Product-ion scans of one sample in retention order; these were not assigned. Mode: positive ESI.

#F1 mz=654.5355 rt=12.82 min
strong (>30%): 283.259 337.102 338.106 654.530
medium (5-30%): 183.098 256.233 309.282 317.171 651.525 652.513

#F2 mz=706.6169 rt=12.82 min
strong (>30%): 283.261 365.135 366.136
medium (5-30%): 255.232 269.246 284.265 495.269 551.323 607.391 663.454

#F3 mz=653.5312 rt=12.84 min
strong (>30%): 337.103 653.533
medium (5-30%): 283.261 295.188 338.108 651.513 651.549
weak (<5%): 255.229 317.167 339.109

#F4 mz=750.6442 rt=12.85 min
strong (>30%): 283.263
medium (5-30%): 269.246 284.263 311.291 747.594 750.640
weak (<5%): 748.590

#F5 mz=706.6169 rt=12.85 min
strong (>30%): 283.261 365.134
medium (5-30%): 269.244 284.264 366.139 411.360 551.326 607.388 663.443 706.614

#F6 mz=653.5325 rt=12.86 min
strong (>30%): 337.102 653.534
medium (5-30%): 256.235 317.172 338.106 651.517 651.545
weak (<5%): 183.100

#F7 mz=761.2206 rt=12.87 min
strong (>30%): 175.133 186.124 233.174 291.215 302.207 389.259 409.265 505.337 737.505 757.595

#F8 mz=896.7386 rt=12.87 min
strong (>30%): 283.262 896.732
medium (5-30%): 117.090 133.085 284.263 309.277 893.711 894.702
weak (<5%): 191.146 315.291

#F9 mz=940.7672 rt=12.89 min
strong (>30%): 283.263 940.763
medium (5-30%): 133.083 177.114 284.264 415.346
weak (<5%): 221.141 327.288 937.688

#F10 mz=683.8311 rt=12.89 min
strong (>30%): 117.092 175.133 233.170 365.136 389.248 409.265 447.293 505.333 664.456 681.561

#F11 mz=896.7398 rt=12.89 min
strong (>30%): 283.261 896.734
medium (5-30%): 163.153 175.134 284.265 309.275 328.292 496.335 893.741 894.726

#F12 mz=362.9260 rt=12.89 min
strong (>30%): 105.033 163.075
medium (5-30%): 106.039 107.041 162.995 164.079

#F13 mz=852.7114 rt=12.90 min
strong (>30%): 283.263 849.694 850.688 852.721
medium (5-30%): 117.092 157.125 175.136 284.266 395.368 565.415

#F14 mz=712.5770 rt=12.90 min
strong (>30%): 712.578
medium (5-30%): 283.262 309.274 345.240 366.142 369.227 401.229 641.453 709.548 709.616

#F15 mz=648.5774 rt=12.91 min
strong (>30%): 255.231 337.105
medium (5-30%): 256.233 283.262 297.280 338.105

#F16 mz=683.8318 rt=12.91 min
strong (>30%): 175.130 233.172 365.136 366.140 389.250 447.298 563.388 607.384 664.453 679.453

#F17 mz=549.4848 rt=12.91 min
strong (>30%): 255.227 549.488
medium (5-30%): 111.078 151.111 227.204 228.201 254.281 256.080 256.232 284.263

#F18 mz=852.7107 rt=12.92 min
strong (>30%): 283.262
medium (5-30%): 117.090 177.112 233.178 565.409 566.437 848.663 849.682 850.694 852.705

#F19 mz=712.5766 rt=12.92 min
strong (>30%): 712.578
medium (5-30%): 283.092 373.234 397.303 401.232 681.122 709.554 709.596 710.501 710.563

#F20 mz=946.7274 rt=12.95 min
strong (>30%): 946.722
medium (5-30%): 117.089 226.948 283.268 284.268 295.191 366.150 942.651 942.774 943.718

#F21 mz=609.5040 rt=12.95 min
strong (>30%): 609.504
medium (5-30%): 283.265 607.495
weak (<5%): 255.230 256.235 257.242 295.203 296.203 309.281 365.145

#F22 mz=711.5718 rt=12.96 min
strong (>30%): 711.571
medium (5-30%): 283.264 284.264 365.133 366.135 401.232 641.446
weak (<5%): 205.160 285.278 709.560

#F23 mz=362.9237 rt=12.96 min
strong (>30%): 105.034
medium (5-30%): 90.967 106.035 161.014 163.074
weak (<5%): 163.148 205.058

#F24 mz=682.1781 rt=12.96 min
strong (>30%): 337.104 365.134
medium (5-30%): 117.093 157.121 175.133 186.123 366.140 389.246 505.334 607.395

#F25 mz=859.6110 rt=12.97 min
strong (>30%): 857.668 859.624
medium (5-30%): 107.086 117.090 157.120 159.139 186.124 233.176 496.328 696.612

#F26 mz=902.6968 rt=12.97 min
strong (>30%): 902.698
medium (5-30%): 216.924 283.262 365.125 423.363 616.479 898.731 899.674 899.741 900.662

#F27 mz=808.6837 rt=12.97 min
strong (>30%): 283.261
medium (5-30%): 124.091 149.132 284.267 309.279 497.381 550.433 806.612 806.676 808.688

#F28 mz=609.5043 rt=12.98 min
strong (>30%): 609.506
medium (5-30%): 283.262 607.512
weak (<5%): 81.075 209.075 226.951 255.228 256.237 337.106 607.419

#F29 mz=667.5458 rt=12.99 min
strong (>30%): 667.546
medium (5-30%): 226.952 282.277 283.259 325.198 552.328 664.485 664.550 665.498 665.574

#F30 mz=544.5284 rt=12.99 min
strong (>30%): 283.260
medium (5-30%): 112.123 133.086 227.202 255.232 284.267 337.104
weak (<5%): 199.147 311.266 326.011

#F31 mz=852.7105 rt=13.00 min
strong (>30%): 283.261
medium (5-30%): 284.267 327.285 565.417 849.698 850.699 852.712
weak (<5%): 121.104 849.641

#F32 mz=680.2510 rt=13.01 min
strong (>30%): 337.103 365.134
medium (5-30%): 117.091 175.131 233.172 338.108 366.137 551.328 563.375 621.409

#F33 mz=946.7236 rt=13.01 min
strong (>30%): 283.264 946.719
medium (5-30%): 157.121 226.952 284.268 358.327 365.135 942.774 943.765 944.760

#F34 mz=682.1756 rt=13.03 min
strong (>30%): 337.103 365.133
medium (5-30%): 117.092 175.132 233.172 366.137 389.248 447.296 505.336 563.378

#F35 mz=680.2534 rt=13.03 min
strong (>30%): 337.103 365.135 366.141
medium (5-30%): 338.109 389.248 447.286 563.374 621.433
weak (<5%): 117.094 175.130

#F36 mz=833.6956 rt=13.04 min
strong (>30%): 549.424 831.683 833.698
medium (5-30%): 113.063 113.133 117.090 311.302 547.415 550.446 551.435

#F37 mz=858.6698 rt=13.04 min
strong (>30%): 858.669
medium (5-30%): 117.091 233.172 283.268 284.266 447.293 496.328 737.496 853.582 856.657

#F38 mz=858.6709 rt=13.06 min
strong (>30%): 858.671
medium (5-30%): 117.088 175.134 233.172 409.269 696.621 737.500 854.719 855.690 856.716

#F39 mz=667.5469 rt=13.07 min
strong (>30%): 667.549
medium (5-30%): 226.952 283.264 284.269 362.925 665.527 665.562
weak (<5%): 389.255 467.303 664.545

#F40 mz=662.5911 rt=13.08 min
strong (>30%): 283.261
medium (5-30%): 269.243 284.269 607.396
weak (<5%): 270.251

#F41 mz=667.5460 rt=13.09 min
strong (>30%): 667.547
medium (5-30%): 121.104 284.265 665.549
weak (<5%): 158.964 282.290 365.131 496.825 664.548 665.595

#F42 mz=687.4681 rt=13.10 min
strong (>30%): 117.092 175.132 233.177 389.251 409.271 447.286 505.332 563.382 679.462 687.470

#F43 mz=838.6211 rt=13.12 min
strong (>30%): 175.131 233.178 311.296 381.944 505.333 566.891 834.712 835.663 835.710 836.713

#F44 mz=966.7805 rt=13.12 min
strong (>30%): 309.278 966.771
medium (5-30%): 163.114 233.139 240.844 293.212 310.297 405.269 963.741 964.739

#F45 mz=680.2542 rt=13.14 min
strong (>30%): 337.104 365.135
medium (5-30%): 338.107 366.137
weak (<5%): 117.091 505.335 563.375 621.423

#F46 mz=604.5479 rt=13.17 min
strong (>30%): 255.231
medium (5-30%): 184.890 195.126 216.921 256.237 262.092 284.819 366.142 438.788 512.328

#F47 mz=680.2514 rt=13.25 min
strong (>30%): 337.103 365.136
medium (5-30%): 338.103 366.138

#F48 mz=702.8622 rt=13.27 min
strong (>30%): 184.073 226.949 362.922 430.911
medium (5-30%): 158.964 185.073 294.938 339.290 365.138 498.897

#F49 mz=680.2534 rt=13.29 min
strong (>30%): 337.104 365.133 366.140
medium (5-30%): 338.108

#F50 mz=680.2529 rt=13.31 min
strong (>30%): 337.103 365.134
medium (5-30%): 338.108 366.139

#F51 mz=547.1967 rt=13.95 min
strong (>30%): 337.104
medium (5-30%): 232.099 316.901 338.105 409.049 424.937 508.978 509.990 513.028 526.983

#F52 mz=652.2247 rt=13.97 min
strong (>30%): 337.103
medium (5-30%): 105.030 338.111 339.112
weak (<5%): 365.135 463.860 556.668

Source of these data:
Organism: Homo sapiens
Acquired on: maXis
Study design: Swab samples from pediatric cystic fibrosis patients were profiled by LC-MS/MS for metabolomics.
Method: maXis LC-MS/MS
Clinical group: pediatric cystic fibrosis
Project: Pediatric CF samples
Keywords: Cystic fibrosis, pediatric
